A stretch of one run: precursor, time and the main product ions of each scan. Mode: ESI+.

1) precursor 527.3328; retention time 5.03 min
[51.904,6]
[93.070,9]
[105.080,7]
[107.085,17]
[139.039,8]
[149.096,16]
[151.039,10]
[173.096,8]
[173.133,12]
[185.132,8]
[195.118,9]
[201.126,10]
[245.118,12]
[255.136,9]
[366.409,7]
[509.255,7]
[527.334,100]

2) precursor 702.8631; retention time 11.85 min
[90.977,49]
[158.964,53]
[226.951,100]
[294.939,3]
[362.927,12]
[430.913,2]

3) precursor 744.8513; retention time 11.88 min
[64.978,55]
[67.093,3]
[90.977,5]
[158.964,5]
[200.952,100]
[336.927,24]
[366.088,4]
[404.915,5]
[437.188,6]

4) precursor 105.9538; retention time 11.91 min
[60.987,6]
[64.928,78]
[78.997,12]
[97.008,100]
[99.003,9]

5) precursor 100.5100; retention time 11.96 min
[55.055,2]
[57.935,17]
[58.943,6]
[59.061,7]
[59.931,100]
[72.081,2]
[72.937,26]
[75.946,8]
[89.002,40]
[90.948,21]
[93.956,8]
[98.007,23]

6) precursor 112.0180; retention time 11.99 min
[70.942,100]
[88.004,3]
[88.952,73]
[89.002,61]
[98.007,30]
[106.963,22]

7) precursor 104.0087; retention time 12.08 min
[58.066,2]
[60.987,5]
[62.929,57]
[78.997,13]
[97.008,100]
[99.003,7]

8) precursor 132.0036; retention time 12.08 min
[62.929,28]
[72.937,100]
[73.029,4]
[88.004,35]
[89.002,17]
[90.903,19]
[90.948,73]
[97.009,21]
[98.007,9]
[99.003,19]
[100.024,2]
[108.914,3]
[108.958,21]
[113.964,65]
[115.964,7]
[117.960,3]
[121.966,25]
[122.019,40]

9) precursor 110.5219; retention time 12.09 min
[72.937,4]
[77.999,14]
[87.004,100]
[88.004,15]
[90.948,4]
[96.009,8]
[97.010,6]
[108.958,2]

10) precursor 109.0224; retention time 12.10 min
[51.940,3]
[67.935,100]
[68.943,4]
[72.937,3]
[77.001,3]
[85.946,5]
[86.006,31]
[90.948,2]
[95.012,3]
[103.956,4]

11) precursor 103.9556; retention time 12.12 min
[60.987,4]
[62.929,37]
[78.997,15]
[97.008,100]
[99.003,8]

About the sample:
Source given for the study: environmental samples
Acquired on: Q Exactive
Method: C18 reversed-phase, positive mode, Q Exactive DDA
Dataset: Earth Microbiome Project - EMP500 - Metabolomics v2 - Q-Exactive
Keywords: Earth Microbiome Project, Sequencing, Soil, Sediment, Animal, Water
